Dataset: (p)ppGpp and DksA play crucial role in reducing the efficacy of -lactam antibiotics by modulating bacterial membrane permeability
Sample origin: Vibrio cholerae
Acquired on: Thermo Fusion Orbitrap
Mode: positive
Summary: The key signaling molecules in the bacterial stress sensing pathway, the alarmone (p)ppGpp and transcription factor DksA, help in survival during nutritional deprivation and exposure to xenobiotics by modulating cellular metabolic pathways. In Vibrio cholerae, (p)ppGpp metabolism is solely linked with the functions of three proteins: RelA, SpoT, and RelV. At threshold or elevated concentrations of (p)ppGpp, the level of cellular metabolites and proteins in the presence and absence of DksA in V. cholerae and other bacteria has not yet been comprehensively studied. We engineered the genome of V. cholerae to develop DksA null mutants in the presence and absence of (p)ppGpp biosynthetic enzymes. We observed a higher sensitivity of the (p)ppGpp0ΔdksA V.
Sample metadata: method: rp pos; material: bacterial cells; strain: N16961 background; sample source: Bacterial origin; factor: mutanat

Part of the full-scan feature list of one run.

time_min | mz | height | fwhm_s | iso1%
7.37 | 128.071 | 7.6e3 | 291 | -
7.37 | 195.102 | 4.2e3 | 14 | -
7.37 | 244.094 | 3.7e3 | 16 | -
7.40 | 786.436 | 3.6e4 | 5 | -
7.40 | 486.292 | 2.4e4 | 7 | -
7.40 | 359.229 | 1.8e4 | 21 | -
7.40 | 141.091 | 1.6e4 | 16 | -
7.40 | 213.073 | 1.6e4 | 18 | -
7.40 | 288.225 | 9.9e3 | 176 | -
7.40 | 166.086 | 4.5e3 | 18 | -
7.40 | 267.232 | 4.4e3 | 12 | -
7.40 | 279.272 | 4.4e3 | 21 | -
7.43 | 431.250 | 1.5e4 | 14 | -
7.43 | 196.206 | 1.1e4 | 7 | -
7.43 | 171.102 | 9.4e3 | 14 | -
7.43 | 247.094 | 6.3e3 | 7 | -
7.43 | 280.097 | 5.6e3 | 73 | -
7.43 | 201.112 | 5.4e3 | 34 | -
7.43 | 209.078 | 5.0e3 | 16 | -
7.43 | 206.067 | 3.4e3 | 7 | -
7.46 | 332.218 | 1.7e4 | 5 | -
7.46 | 387.260 | 1.0e4 | 7 | -
7.46 | 628.981 | 8.7e3 | 7 | -
7.46 | 173.080 | 7.9e3 | 97 | -
7.46 | 81.017 | 5.6e3 | 9 | -
7.49 | 217.047 | 1.4e4 | 9 | -
7.49 | 334.726 | 1.4e4 | 11 | -
7.49 | 205.086 | 1.3e4 | 25 | -
7.49 | 182.081 | 1.3e4 | 9 | -
7.49 | 279.120 | 1.0e4 | 11 | -
7.49 | 169.085 | 9.9e3 | 9 | -
7.49 | 136.076 | 9.1e3 | 35 | -
7.49 | 195.065 | 6.6e3 | 18 | -
7.49 | 216.129 | 6.4e3 | 94 | -
7.49 | 225.148 | 4.6e3 | 43 | -
7.52 | 385.241 | 2.5e4 | 9 | -
7.52 | 513.319 | 2.0e4 | 11 | 106
7.52 | 445.266 | 1.9e4 | 11 | -
7.52 | 302.208 | 1.8e4 | 11 | -
7.52 | 474.256 | 1.5e4 | 12 | -
7.52 | 385.492 | 1.2e4 | 9 | -
7.52 | 306.243 | 6.3e3 | 39 | -
7.52 | 212.053 | 5.3e3 | 62 | -
7.52 | 150.006 | 5.3e3 | 41 | -
7.55 | 151.975 | 6.5e3 | 83 | -
7.55 | 179.068 | 5.5e3 | 35 | -
7.58 | 373.245 | 3.6e4 | 11 | -
7.58 | 572.329 | 2.4e4 | 7 | -
7.58 | 123.003 | 1.3e4 | 121 | -
7.58 | 169.086 | 1.2e4 | 35 | -
7.58 | 185.081 | 1.0e4 | 28 | -
7.58 | 191.068 | 1.0e4 | 12 | -
7.58 | 302.145 | 5.0e3 | 105 | -
7.61 | 425.276 | 2.8e4 | 9 | -
7.61 | 444.246 | 1.5e4 | 7 | -
7.61 | 205.012 | 9.9e3 | 147 | -
7.61 | 171.101 | 8.6e3 | 12 | -
7.61 | 143.997 | 5.1e3 | 48 | -
7.61 | 237.185 | 4.8e3 | 16 | -
7.64 | 153.091 | 1.9e4 | 115 | -
7.64 | 129.054 | 5.5e3 | 9 | -
7.64 | 195.102 | 5.1e3 | 27 | -
7.64 | 207.136 | 4.5e3 | 12 | -
7.67 | 241.216 | 2.5e4 | 539 | -
7.67 | 169.122 | 2.2e4 | 87 | -
7.67 | 231.170 | 1.3e4 | 7 | -
7.67 | 131.070 | 6.3e3 | 28 | -
7.67 | 137.030 | 5.7e3 | 66 | -
7.70 | 284.056 | 3.9e4 | 7 | -
7.70 | 148.976 | 2.2e4 | 20 | -
7.70 | 256.079 | 6.6e3 | 12 | -
7.70 | 173.985 | 5.9e3 | 20 | -
7.73 | 69.070 | 2.0e4 | 179 | -
7.73 | 157.086 | 1.1e4 | 94 | -
7.73 | 199.097 | 8.1e3 | 21 | -
7.73 | 151.074 | 6.5e3 | 55 | -
7.73 | 196.003 | 6.0e3 | 11 | -
7.73 | 267.232 | 5.1e3 | 14 | -
7.76 | 197.078 | 3.5e4 | 11 | -
7.76 | 374.229 | 2.5e4 | 11 | -
7.76 | 203.128 | 9.8e3 | 11 | -
7.76 | 175.097 | 7.7e3 | 9 | -
7.76 | 161.981 | 7.6e3 | 39 | -
7.76 | 93.070 | 5.6e3 | 34 | -
7.76 | 144.102 | 3.8e3 | 18 | -
7.79 | 564.359 | 3.6e4 | 5 | -
7.79 | 394.197 | 3.3e4 | 9 | -
7.79 | 183.063 | 3.2e4 | 9 | -
7.79 | 569.314 | 3.1e4 | 5 | -
7.79 | 662.914 | 2.7e4 | 7 | 81
7.79 | 442.278 | 2.2e4 | 7 | -
7.79 | 346.234 | 1.9e4 | 7 | -
7.79 | 427.292 | 1.7e4 | 9 | -
7.79 | 129.066 | 5.0e3 | 7 | -
7.79 | 129.054 | 4.4e3 | 9 | -
7.79 | 161.096 | 4.3e3 | 11 | -
7.81 | 141.091 | 1.9e4 | 27 | -
7.81 | 519.139 | 1.5e4 | 413 | -
7.81 | 445.302 | 1.3e4 | 9 | -
7.81 | 187.097 | 6.9e3 | 170 | -
7.81 | 373.105 | 6.2e3 | 20 | -
7.81 | 138.989 | 4.3e3 | 20 | -
7.84 | 177.112 | 3.5e4 | 11 | -
7.84 | 120.981 | 1.7e4 | 259 | -
7.84 | 473.297 | 1.4e4 | 12 | -
7.84 | 131.107 | 1.3e4 | 11 | -
7.84 | 155.070 | 7.4e3 | 236 | -
7.84 | 208.178 | 7.2e3 | 227 | -
7.84 | 223.097 | 6.1e3 | 34 | -
7.84 | 311.256 | 4.7e3 | 27 | -
7.84 | 133.960 | 4.5e3 | 39 | -
7.84 | 206.067 | 4.4e3 | 16 | -
7.87 | 113.019 | 8.1e3 | 186 | -
7.87 | 463.254 | 6.8e3 | 12 | -
7.90 | 197.018 | 4.3e4 | 18 | -
7.90 | 193.084 | 2.2e4 | 9 | -
7.90 | 376.223 | 1.8e4 | 12 | -
7.90 | 218.028 | 1.1e4 | 32 | -
7.90 | 122.009 | 1.0e4 | 14 | -
7.90 | 313.199 | 5.9e3 | 28 | -
7.93 | 378.239 | 4.1e4 | 9 | 27
7.93 | 611.197 | 3.2e4 | 7 | -
7.93 | 633.179 | 2.4e4 | 7 | -
7.93 | 205.047 | 1.5e4 | 7 | -
7.93 | 205.085 | 1.3e4 | 28 | -
7.93 | 195.063 | 1.1e4 | 9 | -
7.93 | 137.059 | 8.1e3 | 16 | -
7.96 | 558.802 | 3.4e4 | 5 | 56
7.96 | 207.099 | 2.4e4 | 9 | -
7.96 | 471.281 | 2.2e4 | 7 | -
7.96 | 107.967 | 2.2e4 | 215 | -
7.96 | 225.112 | 1.4e4 | 16 | -
7.96 | 185.117 | 1.2e4 | 53 | -
7.96 | 271.118 | 1.1e4 | 11 | -
7.96 | 185.081 | 9.0e3 | 12 | -
7.96 | 488.271 | 8.4e3 | 7 | -
7.96 | 299.126 | 6.7e3 | 18 | -
7.96 | 151.075 | 5.7e3 | 30 | -
7.96 | 117.102 | 5.1e3 | 32 | -
7.96 | 163.074 | 4.6e3 | 16 | -
7.99 | 247.094 | 2.5e4 | 7 | -
7.99 | 439.292 | 1.5e4 | 9 | -
7.99 | 293.100 | 1.5e4 | 9 | -
7.99 | 657.367 | 1.3e4 | 7 | -
7.99 | 387.090 | 8.3e3 | 9 | -
7.99 | 459.282 | 7.0e3 | 9 | -
7.99 | 469.099 | 6.7e3 | 23 | -
7.99 | 189.089 | 6.5e3 | 14 | -
7.99 | 100.084 | 5.1e3 | 11 | -
8.02 | 148.976 | 2.0e4 | 64 | -
8.02 | 329.157 | 1.3e4 | 11 | -
8.02 | 181.084 | 1.0e4 | 37 | -
8.02 | 211.094 | 1.0e4 | 16 | -
8.02 | 479.143 | 7.9e3 | 181 | -
8.02 | 317.244 | 7.1e3 | 12 | -
8.02 | 129.055 | 5.2e3 | 18 | -
8.02 | 144.948 | 4.7e3 | 20 | -
8.02 | 256.079 | 4.2e3 | 14 | -
8.05 | 325.222 | 3.1e4 | 11 | -
8.05 | 141.091 | 2.7e4 | 27 | -
8.05 | 219.028 | 6.0e3 | 25 | -
8.05 | 151.148 | 5.1e3 | 21 | -
8.05 | 251.201 | 4.9e3 | 20 | -
8.08 | 358.270 | 1.9e4 | 9 | -
8.08 | 107.086 | 1.7e4 | 76 | -
8.08 | 409.175 | 1.1e4 | 7 | -
8.08 | 227.164 | 7.4e3 | 181 | -
8.08 | 108.081 | 5.6e3 | 66 | -
8.08 | 112.076 | 4.5e3 | 7 | -
8.11 | 149.096 | 3.7e4 | 11 | -
8.11 | 165.076 | 3.6e4 | 9 | -
8.11 | 135.081 | 2.2e4 | 11 | -
8.11 | 153.054 | 1.1e4 | 11 | -
8.11 | 181.050 | 5.9e3 | 44 | -
8.11 | 167.023 | 5.5e3 | 35 | -
8.11 | 250.103 | 5.0e3 | 30 | -
8.14 | 316.175 | 2.0e4 | 7 | -
8.14 | 362.222 | 1.9e4 | 7 | -
8.17 | 441.307 | 3.9e4 | 7 | 20
8.17 | 241.204 | 2.4e4 | 7 | -
8.17 | 141.014 | 2.0e4 | 151 | -
8.17 | 288.253 | 1.6e4 | 18 | -
8.17 | 137.096 | 1.2e4 | 85 | -
8.17 | 229.142 | 9.7e3 | 25 | -
8.17 | 199.097 | 5.0e3 | 14 | -
8.20 | 127.035 | 4.4e4 | 172 | -
8.20 | 251.185 | 3.3e4 | 374 | -
8.20 | 164.105 | 2.2e4 | 11 | -
8.20 | 183.102 | 1.5e4 | 66 | -
8.20 | 244.227 | 1.2e4 | 16 | -
8.20 | 185.081 | 9.7e3 | 18 | -
8.20 | 199.133 | 8.9e3 | 165 | -
8.20 | 302.144 | 6.4e3 | 34 | -
8.23 | 155.030 | 3.9e4 | 174 | -
8.23 | 273.167 | 2.4e4 | 14 | -
8.23 | 117.989 | 9.1e3 | 144 | -
8.23 | 538.360 | 8.1e3 | 7 | -
8.23 | 213.112 | 5.3e3 | 27 | -
8.26 | 546.329 | 3.8e4 | 5 | -
8.26 | 180.159 | 3.0e4 | 7 | -
